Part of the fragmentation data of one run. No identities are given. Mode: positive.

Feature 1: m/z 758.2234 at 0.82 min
63.0719 (6), 72.0385 (5), 73.0474 (39), 91.0582 (65), 91.9287 (24), 97.9590 (7), 149.0454 (15), 162.1656 (6), 167.0557 (51), 184.0738 (13), 200.0600 (7), 225.0430 (36), 239.0955 (15), 281.0516 (14), 285.0105 (9), 299.0625 (100), 344.9742 (21), 355.0692 (10), 359.0285 (27), 415.0409 (8), 429.0884 (10), 430.0894 (8), 503.1052 (13), 513.4908 (8)

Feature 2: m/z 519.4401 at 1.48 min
60.0081 (3), 77.9654 (4), 89.0600 (6), 91.9292 (16), 133.0864 (5), 207.1292 (4), 255.1043 (4), 499.4993 (4), 519.4393 (100)

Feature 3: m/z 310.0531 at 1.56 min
59.0500 (5), 71.0499 (9), 82.9900 (21), 83.0499 (16), 101.0604 (3), 103.0759 (15), 117.0103 (3), 127.0158 (100), 128.0191 (5), 135.0209 (8), 153.0315 (5), 165.0315 (3), 179.0464 (2), 183.0420 (21), 184.0457 (3), 227.0681 (12), 228.0710 (3), 245.0787 (16), 246.0823 (3), 273.0291 (3), 291.0402 (2)

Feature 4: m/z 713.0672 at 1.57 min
51.0060 (4), 71.0377 (16), 72.9716 (4), 73.0345 (6), 88.0642 (17), 91.9300 (9), 93.9077 (5), 102.8652 (5), 115.0225 (4), 177.0439 (100), 179.0407 (100), 181.0379 (19), 248.0881 (5), 283.0504 (34), 285.0473 (95), 287.0448 (54), 335.8661 (5), 336.0526 (10), 338.0511 (62), 340.0468 (49), 342.0442 (9), 391.0562 (9), 393.0516 (8), 446.0534 (6)

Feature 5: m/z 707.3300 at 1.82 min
59.0611 (4), 152.0708 (5), 194.0814 (5), 253.0955 (3), 373.1391 (24), 373.1784 (2), 374.1432 (4), 388.1638 (20), 389.1659 (5), 403.1869 (100), 404.1915 (15), 492.2144 (21), 493.2169 (5), 508.2105 (2), 524.2409 (17), 525.2432 (4), 555.2566 (10), 556.2652 (9), 611.2491 (6)

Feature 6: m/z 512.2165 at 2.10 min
55.0219 (4), 57.0708 (2), 71.0499 (2), 83.0498 (39), 113.0002 (11), 127.0157 (4), 147.1169 (2), 165.0313 (15), 181.0262 (12), 189.0314 (15), 195.0419 (100), 196.0453 (5), 227.0469 (3), 245.0938 (5), 313.1201 (7), 369.1826 (6), 383.0653 (2), 439.1286 (27), 440.1320 (4), 495.1913 (80), 496.1948 (16)

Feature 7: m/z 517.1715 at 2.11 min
60.0816 (5), 102.1283 (100), 103.1316 (9), 195.0423 (3), 517.1736 (79)

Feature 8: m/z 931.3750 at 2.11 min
195.0419 (2), 437.1938 (12), 438.1977 (2), 517.1734 (100), 518.1768 (15)

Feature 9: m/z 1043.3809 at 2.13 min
127.0157 (5), 517.1735 (100), 518.1769 (14), 549.1995 (72), 550.2029 (9)

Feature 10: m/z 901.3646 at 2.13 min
437.1942 (12), 438.1974 (4), 487.1629 (100), 488.1664 (13)

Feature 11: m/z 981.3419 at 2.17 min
487.1629 (46), 488.1677 (7), 517.1738 (100), 518.1769 (18), 519.1870 (6)

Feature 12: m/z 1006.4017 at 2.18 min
83.0499 (15), 91.9336 (6), 113.0004 (5), 165.0314 (5), 181.0264 (10), 189.0313 (7), 195.0420 (48), 313.1210 (6), 369.1819 (8), 439.1294 (28), 440.1322 (3), 495.1172 (2), 495.1916 (100), 496.1974 (13)

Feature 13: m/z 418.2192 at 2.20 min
91.0548 (3), 107.0861 (3), 119.0860 (100), 120.0892 (69), 121.0926 (19), 135.0806 (4), 136.0841 (3), 189.0314 (12), 245.0940 (9), 301.1569 (4)

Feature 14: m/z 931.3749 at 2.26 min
437.1942 (10), 517.1738 (100), 518.1774 (15)

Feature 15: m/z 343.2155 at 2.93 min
59.0612 (100), 89.0602 (3), 91.9288 (2), 301.1412 (45), 302.1451 (22), 303.1483 (3), 327.2013 (3)

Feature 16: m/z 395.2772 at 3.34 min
59.0613 (38), 395.2773 (100)

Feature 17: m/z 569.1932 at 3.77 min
59.0613 (24), 84.9120 (100), 89.0602 (3), 91.9326 (3), 184.0739 (2), 508.2730 (2), 569.1949 (14)

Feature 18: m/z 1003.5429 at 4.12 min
91.9328 (11), 184.0736 (2), 367.2462 (30), 368.2506 (2), 659.2887 (100), 660.2904 (24), 936.2192 (2)

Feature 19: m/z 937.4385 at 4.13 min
91.9309 (5), 118.1045 (3), 163.8091 (3), 164.9205 (3), 184.0735 (13), 300.9811 (3), 301.1418 (92), 302.1441 (16), 473.4957 (4), 659.2876 (100), 660.2927 (23)

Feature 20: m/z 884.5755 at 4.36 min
86.0969 (14), 91.9328 (2), 104.1072 (3), 125.0000 (9), 184.0736 (100), 185.0772 (2), 216.1384 (24), 217.1051 (3), 691.3072 (3), 712.0086 (2), 848.5535 (4), 852.5436 (2), 866.5651 (8)

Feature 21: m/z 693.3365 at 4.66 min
59.0613 (100), 73.0294 (3), 74.8929 (2), 91.9282 (3), 91.9331 (4), 109.0289 (4), 189.0309 (3), 287.2151 (2), 310.7767 (2), 403.9613 (2), 452.0744 (3), 487.1616 (3), 537.1021 (3), 585.6785 (3), 693.3300 (47)

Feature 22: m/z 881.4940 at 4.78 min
68.9603 (2), 75.9844 (3), 83.0499 (5), 91.9319 (23), 98.0971 (38), 169.1338 (100), 181.0265 (4), 184.0736 (15), 260.3063 (3), 337.2608 (3), 637.3032 (7), 737.4179 (4), 823.4374 (7)

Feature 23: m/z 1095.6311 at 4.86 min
86.0970 (4), 124.9999 (3), 184.0735 (17), 427.3035 (100), 428.3082 (16), 691.3144 (37), 692.3159 (12)

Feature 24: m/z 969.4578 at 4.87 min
86.0970 (7), 91.9297 (6), 124.9999 (2), 181.0258 (3), 184.0737 (40), 691.1938 (3), 691.3146 (100), 692.3174 (27)

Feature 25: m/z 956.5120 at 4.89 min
86.0972 (18), 91.9281 (3), 91.9341 (3), 104.1077 (5), 124.9997 (10), 184.0736 (100), 185.0772 (7), 956.5194 (18)

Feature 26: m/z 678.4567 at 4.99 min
59.0612 (22), 64.9097 (2), 88.1125 (4), 91.9281 (15), 91.9343 (11), 104.1079 (4), 105.0703 (3), 133.0653 (48), 177.0912 (100), 178.0949 (7), 184.0737 (3), 374.2856 (3), 400.7466 (3), 549.9333 (3), 678.4521 (11)

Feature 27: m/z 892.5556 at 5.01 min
86.0975 (4), 88.1127 (3), 89.0606 (3), 91.9283 (5), 91.9333 (4), 104.1075 (6), 163.0391 (55), 184.0740 (18), 203.1063 (20), 217.1558 (2), 219.0809 (3), 219.1019 (100), 219.1750 (10), 220.1059 (6), 259.1695 (92), 260.1734 (15), 386.4132 (3), 892.5530 (13)

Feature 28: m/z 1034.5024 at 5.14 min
86.0972 (25), 98.9848 (2), 125.0002 (14), 184.0737 (100), 185.0767 (6), 1034.5029 (25)

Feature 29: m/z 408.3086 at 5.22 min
81.0192 (100), 89.0604 (4), 94.0270 (42), 95.0351 (4), 96.9224 (4), 108.0426 (9), 113.0087 (2), 122.0579 (5), 136.0736 (10), 150.0891 (11), 164.1048 (11), 178.1204 (15), 192.1361 (9), 195.1228 (3), 206.1519 (12), 220.1675 (6), 221.1753 (44), 222.1805 (7), 236.1624 (18), 237.1653 (2), 248.1618 (6), 249.1691 (2), 250.1780 (91), 251.1813 (11), 266.1729 (27), 267.1761 (4), 278.2078 (3), 362.3029 (8), 406.2929 (9), 408.3062 (2)

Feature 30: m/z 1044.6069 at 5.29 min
81.0193 (52), 86.0971 (24), 94.0270 (21), 108.0427 (7), 122.0579 (5), 125.0002 (16), 136.0738 (8), 150.0893 (7), 164.1051 (9), 178.1208 (8), 184.0737 (100), 185.0768 (6), 192.1362 (8), 206.1520 (8), 220.1674 (7), 221.1752 (55), 222.1818 (12), 236.1622 (22), 248.1625 (5), 249.1693 (4), 250.1511 (2), 250.1779 (91), 251.1815 (9), 266.1730 (44), 301.2133 (4), 362.3027 (21), 401.2491 (3), 406.2933 (15), 408.3090 (36), 409.3121 (7), 659.2876 (44), 660.2946 (9), 713.5115 (37), 714.5161 (21), 1008.5134 (4)

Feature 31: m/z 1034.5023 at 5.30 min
86.0971 (20), 98.9846 (3), 125.0001 (13), 184.0736 (100), 185.0775 (5), 1034.5034 (19)

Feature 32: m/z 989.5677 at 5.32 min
71.0736 (2), 86.0971 (24), 91.9294 (12), 91.9354 (3), 125.0000 (11), 184.0737 (88), 185.0767 (2), 353.2665 (7), 620.1976 (2), 659.2886 (100), 660.2883 (24), 677.2977 (4), 697.4979 (4), 698.4977 (3), 914.5015 (8), 915.5150 (7)

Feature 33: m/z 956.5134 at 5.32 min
86.0972 (21), 91.9337 (5), 125.0003 (10), 184.0737 (100), 185.0778 (6), 956.5191 (17)

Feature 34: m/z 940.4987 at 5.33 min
86.0971 (21), 104.1077 (3), 125.0001 (12), 184.0737 (100), 185.0772 (2), 940.5039 (17)

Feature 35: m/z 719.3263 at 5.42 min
55.0551 (3), 57.0706 (4), 59.0611 (11), 83.0498 (26), 91.9335 (12), 100.0069 (3), 109.0288 (3), 113.0003 (11), 119.0262 (10), 123.0102 (2), 144.1010 (2), 147.1167 (4), 149.9075 (2), 184.0739 (10), 185.0775 (3), 189.0316 (81), 190.0348 (5), 194.0228 (3), 220.1977 (2), 231.0189 (4), 241.0623 (31), 245.0942 (29), 246.0963 (3), 363.1088 (3), 419.1760 (100), 420.1776 (13), 467.2711 (3), 504.1268 (3), 544.8826 (3), 610.2153 (3), 719.3271 (58)

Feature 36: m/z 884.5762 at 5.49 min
86.0971 (18), 91.9288 (18), 91.9351 (5), 125.0000 (10), 184.0737 (100), 185.0773 (3), 225.1602 (2), 499.9042 (3), 544.5436 (3), 728.1057 (3), 762.1769 (3)

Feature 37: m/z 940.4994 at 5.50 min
86.0972 (18), 91.9307 (10), 104.1068 (2), 125.0002 (12), 184.0737 (100), 625.9581 (2), 940.4917 (11)

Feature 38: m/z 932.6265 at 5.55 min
86.0971 (5), 125.0000 (2), 161.0964 (3), 184.0738 (19), 188.0833 (3), 203.1069 (20), 219.1745 (4), 259.1696 (100), 260.1726 (9)

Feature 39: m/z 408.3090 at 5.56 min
81.0193 (100), 89.0604 (5), 94.0270 (41), 95.0351 (4), 108.0425 (10), 113.0091 (2), 122.0580 (7), 136.0735 (7), 150.0891 (12), 164.1048 (13), 178.1205 (13), 184.0745 (2), 192.1361 (9), 195.1228 (4), 206.1165 (2), 206.1520 (11), 220.1676 (8), 221.1753 (46), 222.1799 (7), 236.1625 (19), 248.1628 (5), 249.1699 (2), 250.1781 (76), 251.1814 (8), 266.1729 (18), 267.1777 (3), 362.3032 (7), 363.3097 (2)

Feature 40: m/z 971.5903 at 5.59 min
71.0737 (2), 86.0972 (21), 91.9314 (5), 107.9485 (2), 107.9564 (4), 125.0002 (11), 184.0738 (76), 185.0778 (4), 219.1756 (2), 259.1711 (4), 369.2055 (4), 385.2007 (3), 443.2444 (5), 529.2799 (6), 693.4002 (5), 715.5150 (6), 716.5193 (2), 719.4112 (2), 971.5865 (100)

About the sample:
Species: Homo sapiens
MS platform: Q-Exactive
Preparation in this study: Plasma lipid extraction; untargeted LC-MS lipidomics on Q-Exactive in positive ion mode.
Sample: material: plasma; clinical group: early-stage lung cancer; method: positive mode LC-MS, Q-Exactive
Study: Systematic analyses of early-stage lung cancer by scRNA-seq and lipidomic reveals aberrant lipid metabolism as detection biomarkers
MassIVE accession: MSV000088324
